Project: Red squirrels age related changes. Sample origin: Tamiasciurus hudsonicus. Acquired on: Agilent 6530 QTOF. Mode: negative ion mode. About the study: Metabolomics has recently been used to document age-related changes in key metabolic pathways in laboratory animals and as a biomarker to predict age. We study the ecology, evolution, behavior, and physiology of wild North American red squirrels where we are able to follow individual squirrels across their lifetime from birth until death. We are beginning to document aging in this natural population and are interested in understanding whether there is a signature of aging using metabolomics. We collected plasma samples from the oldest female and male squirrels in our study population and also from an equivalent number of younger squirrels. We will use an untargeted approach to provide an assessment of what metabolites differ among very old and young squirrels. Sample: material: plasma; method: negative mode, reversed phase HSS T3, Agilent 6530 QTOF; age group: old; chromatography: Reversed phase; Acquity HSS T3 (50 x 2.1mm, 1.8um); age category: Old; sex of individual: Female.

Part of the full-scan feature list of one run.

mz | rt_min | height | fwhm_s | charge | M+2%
626.281 | 22.52 | 4.4e3 | 3 | 1 | -
423.276 | 22.52 | 4.0e3 | 3 | 1 | -
528.311 | 22.52 | 3.5e3 | 2 | 1 | -
393.017 | 22.52 | 2.1e3 | 3 | - | -
945.630 | 22.52 | 1.9e3 | 2 | - | -
355.286 | 22.52 | 1.4e3 | 3 | - | -
395.015 | 22.52 | 1.4e3 | 2 | - | -
612.305 | 22.52 | 5.4e3 | 4 | - | -
690.325 | 22.52 | 4.9e3 | 3 | 1 | -
494.326 | 22.52 | 4.5e3 | 3 | 1 | -
850.617 | 22.52 | 4.2e3 | 2 | 1 | -
363.252 | 22.52 | 3.9e3 | 4 | 1 | -
975.645 | 22.52 | 2.6e3 | 2 | 1 | -
820.520 | 22.52 | 2.5e3 | 3 | 1 | -
614.310 | 22.52 | 2.2e3 | 3 | - | -
680.298 | 22.52 | 2.1e3 | 4 | - | -
313.236 | 22.52 | 2.1e3 | 3 | - | -
758.312 | 22.52 | 2.1e3 | 3 | 1 | -
641.297 | 22.52 | 1.9e3 | 3 | - | -
534.285 | 22.53 | 1.5e3 | 2 | - | -
489.311 | 22.53 | 1.5e3 | 12 | - | -
413.337 | 22.54 | 6.7e3 | 3 | 1 | -
810.564 | 22.54 | 2.2e3 | 2 | 1 | -
283.192 | 22.55 | 2.5e3 | 3 | - | -
786.563 | 22.55 | 2.4e3 | 3 | 1 | -
848.582 | 22.55 | 1.8e3 | 2 | - | -
633.491 | 22.55 | 1.6e3 | 4 | - | -
370.228 | 22.55 | 1.6e3 | 3 | - | -
474.178 | 22.55 | 1.4e3 | 2 | - | -
647.509 | 22.55 | 1.2e3 | 3 | - | -
516.323 | 22.56 | 6.7e3 | 3 | 1 | 36
728.338 | 22.56 | 2.6e3 | 3 | 1 | -
678.311 | 22.56 | 2.6e3 | 2 | 1 | -
464.153 | 22.56 | 2.4e3 | 4 | - | -
325.273 | 22.56 | 2.2e3 | 4 | - | -
532.336 | 22.56 | 1.9e3 | 2 | - | -
652.313 | 22.56 | 1.5e3 | 3 | - | -
707.401 | 22.56 | 1.3e3 | 7 | - | -
758.568 | 22.56 | 1.2e3 | 3 | - | -
337.153 | 22.57 | 7.0e3 | 12 | 1 | -
885.549 | 22.57 | 5.9e3 | 15 | - | -
377.142 | 22.57 | 4.7e3 | 4 | 1 | -
824.581 | 22.57 | 4.5e3 | 3 | 1 | -
439.309 | 22.57 | 3.2e3 | 2 | - | -
650.323 | 22.57 | 2.6e3 | 4 | - | -
396.116 | 22.57 | 2.3e3 | 3 | - | -
415.121 | 22.57 | 2.3e3 | 3 | - | -
577.425 | 22.57 | 2.2e3 | 3 | - | -
721.373 | 22.57 | 2.1e3 | 3 | - | -
481.183 | 22.57 | 1.7e3 | 4 | - | -
657.367 | 22.57 | 1.7e3 | 4 | - | -
858.529 | 22.57 | 1.6e3 | 5 | 1 | 49
417.119 | 22.57 | 1.4e3 | 3 | - | -
449.317 | 22.57 | 1.4e3 | 10 | - | -
892.572 | 22.57 | 1.4e3 | 3 | - | -
328.260 | 22.57 | 1.2e3 | 3 | - | -
102.941 | 22.57 | 1.2e3 | 8 | - | -
623.507 | 22.58 | 6.7e3 | 4 | 1 | 17
450.172 | 22.58 | 6.0e3 | 4 | 1 | -
609.491 | 22.58 | 5.9e3 | 4 | 1 | 25
425.150 | 22.58 | 4.5e3 | 5 | - | -
682.391 | 22.58 | 3.7e3 | 3 | 1 | -
174.955 | 22.58 | 2.7e3 | 15 | - | -
353.202 | 22.58 | 2.7e3 | 9 | - | -
413.195 | 22.58 | 2.6e3 | 2 | - | -
335.177 | 22.58 | 2.6e3 | 3 | - | -
407.159 | 22.58 | 2.1e3 | 3 | - | -
427.146 | 22.58 | 1.9e3 | 3 | - | -
451.338 | 22.58 | 1.8e3 | 4 | - | -
132.940 | 22.58 | 1.8e3 | 13 | - | -
265.217 | 22.58 | 4.1e3 | 3 | - | -
406.145 | 22.58 | 3.7e3 | 5 | - | -
550.352 | 22.58 | 2.8e3 | 3 | - | -
128.950 | 22.58 | 1.8e3 | 12 | - | -
180.972 | 22.58 | 1.4e3 | 12 | - | -
800.581 | 22.59 | 5.5e3 | 3 | 1 | -
134.865 | 22.59 | 1.8e3 | 4 | - | -
377.442 | 22.59 | 1.3e3 | 4 | - | -
704.339 | 22.60 | 6.7e3 | 4 | - | -
297.243 | 22.60 | 3.9e3 | 4 | 1 | -
339.254 | 22.60 | 2.8e3 | 7 | 1 | -
985.665 | 22.60 | 2.7e3 | 3 | 1 | -
772.326 | 22.60 | 2.4e3 | 4 | - | -
698.324 | 22.60 | 2.2e3 | 7 | - | -
694.312 | 22.60 | 2.1e3 | 4 | - | -
716.298 | 22.60 | 1.7e3 | 2 | - | -
469.269 | 22.60 | 1.3e3 | 14 | - | -
766.312 | 22.60 | 1.2e3 | 3 | - | -
654.310 | 22.61 | 6.1e3 | 4 | 1 | 18
626.321 | 22.61 | 5.8e3 | 4 | 1 | 41
508.342 | 22.61 | 5.2e3 | 3 | - | -
640.295 | 22.61 | 4.4e3 | 4 | 1 | -
834.534 | 22.61 | 3.1e3 | 5 | 1 | 39
658.391 | 22.61 | 1.6e3 | 2 | - | -
580.362 | 22.62 | 7.2e3 | 5 | 1 | -
370.294 | 22.62 | 3.7e3 | 3 | - | -
548.297 | 22.62 | 3.6e3 | 3 | - | -
844.570 | 22.62 | 3.4e3 | 2 | 1 | -
440.151 | 22.62 | 2.9e3 | 5 | - | -
360.267 | 22.62 | 1.9e3 | 3 | - | -
426.172 | 22.63 | 7.1e3 | 5 | 1 | -
585.491 | 22.63 | 6.5e3 | 4 | 1 | -
401.148 | 22.63 | 5.3e3 | 4 | 1 | 49
382.147 | 22.63 | 4.9e3 | 4 | - | -
353.143 | 22.63 | 4.7e3 | 4 | - | -
529.422 | 22.63 | 3.5e3 | 3 | 1 | -
609.367 | 22.63 | 3.4e3 | 3 | - | -
648.367 | 22.63 | 2.7e3 | 3 | 1 | -
353.195 | 22.63 | 2.5e3 | 5 | - | -
372.118 | 22.63 | 2.5e3 | 4 | - | -
590.363 | 22.63 | 2.4e3 | 3 | 1 | -
611.365 | 22.63 | 2.1e3 | 2 | - | -
354.146 | 22.63 | 2.1e3 | 4 | - | -
538.347 | 22.63 | 1.5e3 | 3 | - | -
726.455 | 22.63 | 1.4e3 | 3 | - | -
912.557 | 22.63 | 1.3e3 | 3 | 1 | -
413.305 | 22.63 | 4.7e3 | 3 | 1 | -
397.207 | 22.63 | 4.1e3 | 3 | - | -
379.156 | 22.63 | 2.0e3 | 8 | - | -
887.557 | 22.63 | 1.3e3 | 15 | - | -
325.186 | 22.63 | 1.3e3 | 6 | - | -
599.334 | 22.63 | 1.3e3 | 4 | - | -
620.357 | 22.64 | 6.6e3 | 3 | 1 | -
313.170 | 22.64 | 2.8e3 | 3 | - | -
760.587 | 22.64 | 2.8e3 | 3 | 1 | -
642.376 | 22.64 | 2.0e3 | 5 | 1 | -
393.117 | 22.64 | 1.8e3 | 3 | - | -
381.167 | 22.64 | 1.6e3 | 3 | - | -
545.338 | 22.64 | 1.6e3 | 4 | - | -
987.671 | 22.64 | 1.4e3 | 5 | 1 | -
365.246 | 22.65 | 6.2e3 | 2 | - | -
375.274 | 22.65 | 3.9e3 | 3 | 1 | -
622.384 | 22.65 | 2.6e3 | 3 | - | -
136.892 | 22.65 | 2.1e3 | 12 | - | -
451.160 | 22.65 | 1.4e3 | 3 | - | -
428.168 | 22.65 | 1.3e3 | 2 | - | -
384.254 | 22.65 | 1.2e3 | 3 | 1 | -
532.301 | 22.65 | 1.2e3 | 3 | - | -
682.391 | 22.66 | 2.1e3 | 2 | 1 | -
192.927 | 22.66 | 1.9e3 | 6 | - | -
461.325 | 22.66 | 1.6e3 | 3 | - | -
379.273 | 22.67 | 4.8e3 | 24 | - | -
474.174 | 22.67 | 4.0e3 | 2 | 1 | -
594.375 | 22.67 | 3.7e3 | 2 | - | -
940.663 | 22.67 | 2.4e3 | 2 | - | -
488.152 | 22.67 | 1.9e3 | 2 | - | -
595.367 | 22.67 | 1.8e3 | 3 | 1 | -
892.566 | 22.67 | 1.7e3 | 3 | - | -
766.307 | 22.67 | 1.2e3 | 3 | - | -
654.308 | 22.68 | 6.0e3 | 6 | - | -
657.509 | 22.68 | 3.7e3 | 2 | - | -
430.145 | 22.68 | 2.3e3 | 3 | - | -
449.148 | 22.68 | 2.3e3 | 3 | - | -
285.244 | 22.68 | 1.4e3 | 3 | - | -
173.955 | 22.68 | 1.3e3 | 3 | - | -
450.300 | 22.68 | 3.3e3 | 3 | - | -
506.325 | 22.68 | 2.7e3 | 3 | - | -
355.284 | 22.68 | 2.6e3 | 3 | - | -
449.306 | 22.68 | 1.4e3 | 3 | - | -
491.349 | 22.69 | 1.8e3 | 9 | - | -
740.519 | 22.69 | 1.6e3 | 8 | - | -
571.371 | 22.71 | 6.9e3 | 5 | - | -
587.507 | 22.71 | 5.2e3 | 3 | 1 | 14
573.491 | 22.71 | 3.9e3 | 3 | 1 | 21
370.146 | 22.71 | 3.0e3 | 3 | - | -
287.222 | 22.71 | 2.5e3 | 3 | - | -
765.569 | 22.71 | 1.8e3 | 2 | - | -
134.867 | 22.71 | 1.3e3 | 3 | - | -
389.150 | 22.71 | 1.2e3 | 3 | - | -
255.232 | 22.71 | 1.2e3 | 2 | - | -
548.298 | 22.72 | 5.7e3 | 4 | 1 | -
309.205 | 22.72 | 4.2e3 | 3 | - | -
414.172 | 22.72 | 3.6e3 | 3 | - | -
428.157 | 22.72 | 1.7e3 | 2 | - | -
961.623 | 22.72 | 1.3e3 | 5 | - | -
476.188 | 22.73 | 4.7e3 | 3 | - | -
299.258 | 22.73 | 3.9e3 | 3 | - | -
659.508 | 22.73 | 3.8e3 | 3 | 1 | -
734.421 | 22.73 | 3.2e3 | 4 | - | -
477.185 | 22.73 | 2.1e3 | 4 | - | -
698.420 | 22.73 | 1.5e3 | 5 | - | -
649.519 | 22.73 | 7.1e3 | 3 | - | -
653.456 | 22.73 | 6.1e3 | 3 | - | -
626.322 | 22.73 | 4.0e3 | 3 | 1 | 43
894.585 | 22.73 | 3.9e3 | 2 | - | -
967.634 | 22.73 | 3.8e3 | 2 | - | -
734.429 | 22.73 | 3.7e3 | 4 | - | -
969.646 | 22.73 | 2.9e3 | 3 | 1 | -
735.422 | 22.73 | 2.8e3 | 3 | - | -
452.319 | 22.73 | 2.3e3 | 3 | - | -
918.589 | 22.73 | 1.5e3 | 2 | - | -
651.518 | 22.73 | 1.4e3 | 2 | - | -
714.401 | 22.73 | 1.2e3 | 4 | - | -
710.422 | 22.74 | 7.4e3 | 3 | 1 | 32
363.204 | 22.74 | 6.5e3 | 2 | 1 | -
403.157 | 22.74 | 6.1e3 | 3 | 1 | -
690.398 | 22.74 | 3.7e3 | 3 | - | -
637.516 | 22.74 | 3.4e3 | 2 | - | -
439.209 | 22.74 | 3.2e3 | 3 | - | -
685.402 | 22.74 | 3.1e3 | 3 | - | -
455.350 | 22.74 | 2.4e3 | 3 | 1 | -
385.194 | 22.74 | 1.9e3 | 3 | - | -
697.438 | 22.74 | 1.8e3 | 3 | - | -
938.578 | 22.74 | 1.8e3 | 4 | - | -
860.552 | 22.74 | 1.2e3 | 3 | - | -
919.632 | 22.75 | 7.8e3 | 3 | - | -
361.191 | 22.75 | 7.0e3 | 3 | 1 | -
870.584 | 22.75 | 6.6e3 | 4 | 1 | 20
673.440 | 22.75 | 5.8e3 | 3 | 1 | -
945.643 | 22.75 | 4.6e3 | 4 | 1 | 31
944.635 | 22.75 | 3.4e3 | 4 | - | -
922.643 | 22.75 | 2.8e3 | 3 | 1 | 32
422.135 | 22.75 | 2.7e3 | 3 | - | -
907.675 | 22.75 | 2.5e3 | 2 | 1 | -
852.610 | 22.75 | 2.4e3 | 3 | - | -
321.178 | 22.75 | 2.3e3 | 4 | - | -
724.404 | 22.75 | 1.9e3 | 3 | - | -
901.648 | 22.75 | 1.2e3 | 2 | - | -
675.408 | 22.75 | 1.2e3 | 2 | - | -
975.665 | 22.75 | 1.2e3 | 3 | - | -
379.267 | 22.76 | 5.8e3 | 3 | 1 | -
700.401 | 22.76 | 4.8e3 | 4 | 1 | 29
440.076 | 22.76 | 4.2e3 | 2 | - | -
466.167 | 22.76 | 4.2e3 | 7 | - | -
663.397 | 22.76 | 4.0e3 | 5 | 1 | 33
453.189 | 22.76 | 3.7e3 | 7 | - | -
877.661 | 22.76 | 3.4e3 | 3 | 1 | -
459.291 | 22.76 | 3.0e3 | 4 | - | -
436.126 | 22.76 | 3.0e3 | 2 | - | -
153.869 | 22.76 | 2.8e3 | 2 | - | -
442.154 | 22.76 | 2.7e3 | 2 | - | -
215.032 | 22.76 | 2.4e3 | 3 | - | -
456.144 | 22.76 | 2.3e3 | 4 | - | -
193.857 | 22.76 | 1.9e3 | 2 | - | -
377.165 | 22.76 | 1.9e3 | 4 | - | -
963.621 | 22.76 | 1.8e3 | 5 | - | -
676.398 | 22.76 | 1.6e3 | 6 | - | -
425.161 | 22.76 | 1.5e3 | 5 | - | -
275.168 | 22.76 | 1.5e3 | 4 | - | -
155.865 | 22.76 | 1.4e3 | 3 | - | -
444.155 | 22.76 | 1.4e3 | 4 | - | -
353.200 | 22.76 | 1.4e3 | 5 | - | -
976.680 | 22.76 | 1.4e3 | 3 | 1 | -
990.681 | 22.76 | 1.3e3 | 3 | 1 | -
883.677 | 22.77 | 6.9e3 | 3 | - | -
661.400 | 22.77 | 6.9e3 | 5 | - | -
662.390 | 22.77 | 5.4e3 | 4 | - | -
658.391 | 22.77 | 5.1e3 | 4 | 1 | -
405.176 | 22.77 | 4.5e3 | 2 | 1 | 41
717.432 | 22.77 | 3.5e3 | 4 | 1 | -
951.662 | 22.77 | 3.0e3 | 3 | 1 | -
132.938 | 22.77 | 2.2e3 | 6 | - | -
641.409 | 22.77 | 1.9e3 | 3 | - | -
746.435 | 22.77 | 1.9e3 | 3 | 1 | -
885.677 | 22.77 | 1.7e3 | 2 | - | -
414.132 | 22.77 | 1.6e3 | 3 | - | -
387.253 | 22.77 | 1.6e3 | 3 | - | -
678.397 | 22.77 | 1.3e3 | 2 | - | -
750.394 | 22.77 | 1.3e3 | 3 | - | -
684.422 | 22.77 | 1.3e3 | 5 | - | -
519.345 | 22.77 | 1.2e3 | 5 | - | -
457.145 | 22.77 | 1.2e3 | 5 | - | -
754.411 | 22.77 | 1.2e3 | 4 | 1 | -
584.351 | 22.78 | 6.0e3 | 4 | 1 | 37
409.189 | 22.78 | 3.4e3 | 3 | 1 | -
694.430 | 22.78 | 3.4e3 | 4 | 1 | 30
653.366 | 22.78 | 2.2e3 | 3 | - | -
707.407 | 22.78 | 1.6e3 | 4 | - | -
655.348 | 22.78 | 1.2e3 | 3 | - | -
708.439 | 22.78 | 3.3e3 | 3 | - | -
483.197 | 22.78 | 3.1e3 | 5 | - | -
652.368 | 22.78 | 2.0e3 | 4 | - | -
709.431 | 22.78 | 2.0e3 | 4 | - | -
394.183 | 22.78 | 1.6e3 | 5 | - | -
473.163 | 22.78 | 1.6e3 | 7 | - | -
729.396 | 22.78 | 1.3e3 | 4 | - | -
408.161 | 22.79 | 4.7e3 | 5 | - | -
477.182 | 22.79 | 2.0e3 | 5 | - | -
427.164 | 22.80 | 8.0e3 | 4 | 1 | 41
419.136 | 22.80 | 3.7e3 | 4 | 1 | -
540.332 | 22.80 | 2.2e3 | 6 | 1 | -
433.330 | 22.80 | 1.6e3 | 8 | - | -
637.375 | 22.80 | 1.6e3 | 3 | - | -
704.349 | 22.80 | 1.2e3 | 5 | - | -
495.154 | 22.80 | 1.2e3 | 3 | - | -
613.519 | 22.81 | 3.4e3 | 3 | 1 | -
925.629 | 22.81 | 3.4e3 | 3 | 1 | 30
674.423 | 22.81 | 2.8e3 | 3 | 1 | -
335.221 | 22.81 | 2.8e3 | 3 | - | -
325.186 | 22.81 | 2.0e3 | 4 | - | -
566.344 | 22.81 | 1.9e3 | 6 | 1 | -
839.681 | 22.81 | 1.9e3 | 3 | 1 | -
313.237 | 22.81 | 1.8e3 | 3 | - | -
599.506 | 22.81 | 1.7e3 | 4 | - | -
454.184 | 22.81 | 1.6e3 | 8 | - | -
431.181 | 22.81 | 1.3e3 | 6 | - | -
531.429 | 22.82 | 7.4e3 | 3 | 1 | 44
627.404 | 22.82 | 6.8e3 | 3 | 1 | -
487.319 | 22.82 | 5.7e3 | 3 | 1 | 41
541.458 | 22.82 | 3.4e3 | 3 | - | -
440.187 | 22.82 | 2.2e3 | 4 | - | -
467.168 | 22.82 | 2.0e3 | 7 | - | -
369.296 | 22.83 | 5.3e3 | 2 | - | -
542.338 | 22.83 | 2.0e3 | 3 | - | -
355.321 | 22.83 | 2.0e3 | 2 | - | -
987.678 | 22.83 | 1.7e3 | 3 | 1 | -
929.626 | 22.83 | 1.6e3 | 3 | - | -
564.242 | 22.83 | 1.6e3 | 2 | - | -
566.349 | 22.83 | 1.5e3 | 10 | 1 | -
217.952 | 22.83 | 5.8e3 | 4 | 1 | -
445.331 | 22.83 | 5.8e3 | 5 | 1 | -
146.924 | 22.83 | 2.3e3 | 6 | - | -
522.274 | 22.83 | 2.3e3 | 3 | - | -
600.292 | 22.83 | 2.1e3 | 3 | - | -
502.196 | 22.83 | 1.4e3 | 2 | - | -
650.369 | 22.84 | 5.8e3 | 3 | - | -
299.259 | 22.84 | 4.9e3 | 3 | - | -
494.325 | 22.84 | 3.7e3 | 3 | - | -
192.929 | 22.84 | 2.3e3 | 4 | - | -
173.959 | 22.84 | 1.5e3 | 5 | - | -
119.908 | 22.84 | 1.4e3 | 4 | - | -
194.924 | 22.84 | 1.2e3 | 4 | - | -
508.273 | 22.85 | 2.4e3 | 3 | - | -
419.315 | 22.85 | 2.1e3 | 4 | - | -
327.253 | 22.85 | 1.4e3 | 3 | - | -
740.516 | 22.85 | 1.4e3 | 6 | - | -
735.394 | 22.85 | 1.2e3 | 2 | - | -
395.132 | 22.86 | 3.2e3 | 3 | - | -
283.263 | 22.86 | 2.3e3 | 4 | - | -
511.364 | 22.87 | 6.4e3 | 3 | 1 | -
544.353 | 22.87 | 2.6e3 | 5 | - | -
362.283 | 22.87 | 1.6e3 | 3 | - | -
696.432 | 22.87 | 1.2e3 | 4 | - | -
495.369 | 22.88 | 7.1e3 | 3 | 1 | -
652.403 | 22.88 | 5.9e3 | 4 | 1 | 23
848.656 | 22.88 | 4.9e3 | 4 | 1 | 28
685.447 | 22.88 | 3.0e3 | 4 | 1 | -
628.397 | 22.88 | 2.5e3 | 4 | 1 | 44
541.373 | 22.88 | 2.4e3 | 3 | - | -
751.610 | 22.88 | 2.2e3 | 3 | - | -
624.433 | 22.88 | 1.9e3 | 4 | 1 | -
862.610 | 22.88 | 1.8e3 | 2 | - | -
941.630 | 22.88 | 1.5e3 | 4 | - | -
778.592 | 22.88 | 1.4e3 | 4 | - | -
451.164 | 22.88 | 1.3e3 | 5 | - | -
373.236 | 22.88 | 7.9e3 | 3 | - | -
534.325 | 22.88 | 6.9e3 | 3 | - | -
823.634 | 22.88 | 6.5e3 | 3 | 1 | 72
418.159 | 22.88 | 6.3e3 | 4 | 1 | 43
341.227 | 22.88 | 6.2e3 | 2 | - | -
811.679 | 22.88 | 6.0e3 | 3 | 1 | -
583.467 | 22.88 | 5.7e3 | 3 | 1 | -
613.399 | 22.88 | 5.5e3 | 5 | 1 | 49
610.393 | 22.88 | 5.3e3 | 3 | 1 | -
442.167 | 22.88 | 5.1e3 | 5 | 1 | -
873.643 | 22.88 | 4.5e3 | 3 | 1 | 28
418.073 | 22.88 | 4.4e3 | 2 | - | -
644.412 | 22.88 | 4.4e3 | 3 | 1 | 19
432.141 | 22.88 | 4.4e3 | 3 | - | -
764.616 | 22.88 | 4.4e3 | 2 | 1 | -
384.259 | 22.88 | 4.0e3 | 11 | - | -
412.126 | 22.88 | 3.8e3 | 3 | - | -
400.161 | 22.88 | 3.8e3 | 4 | - | -
663.414 | 22.88 | 3.7e3 | 5 | 1 | 38
416.081 | 22.88 | 3.7e3 | 2 | - | -
879.666 | 22.88 | 3.5e3 | 3 | - | -
512.477 | 22.88 | 3.5e3 | 3 | - | -
805.659 | 22.88 | 3.1e3 | 3 | 1 | -
592.408 | 22.88 | 3.0e3 | 4 | - | -
688.435 | 22.88 | 2.8e3 | 5 | 1 | -
193.857 | 22.88 | 2.7e3 | 2 | - | -
424.149 | 22.88 | 2.6e3 | 4 | - | -
372.143 | 22.88 | 2.6e3 | 3 | - | -
409.167 | 22.88 | 2.5e3 | 5 | - | -
726.400 | 22.88 | 2.5e3 | 3 | 1 | 77
363.209 | 22.88 | 2.5e3 | 4 | - | -
153.868 | 22.88 | 2.2e3 | 4 | - | -
947.653 | 22.88 | 2.2e3 | 3 | 1 | -
593.412 | 22.88 | 2.2e3 | 3 | - | -
622.376 | 22.88 | 2.1e3 | 5 | - | -
661.521 | 22.88 | 2.1e3 | 2 | - | -
343.222 | 22.88 | 2.0e3 | 3 | - | -
383.173 | 22.88 | 2.0e3 | 5 | - | -
434.137 | 22.88 | 1.9e3 | 2 | - | -
423.148 | 22.88 | 1.8e3 | 3 | - | -
891.618 | 22.88 | 1.8e3 | 3 | 1 | 67
401.161 | 22.88 | 1.8e3 | 5 | - | -
652.535 | 22.88 | 1.8e3 | 4 | - | -
524.288 | 22.88 | 1.7e3 | 4 | - | -
431.193 | 22.88 | 1.7e3 | 5 | - | -
681.385 | 22.88 | 1.7e3 | 4 | - | -
642.405 | 22.88 | 1.6e3 | 2 | - | -
155.866 | 22.88 | 1.5e3 | 4 | - | -
724.432 | 22.88 | 1.4e3 | 5 | - | -
506.142 | 22.88 | 1.2e3 | 5 | - | -
923.666 | 22.88 | 1.2e3 | 3 | - | -
669.427 | 22.89 | 7.5e3 | 4 | 1 | -
668.413 | 22.89 | 7.2e3 | 2 | - | -
387.207 | 22.89 | 5.4e3 | 3 | - | -
712.437 | 22.89 | 3.5e3 | 3 | - | -
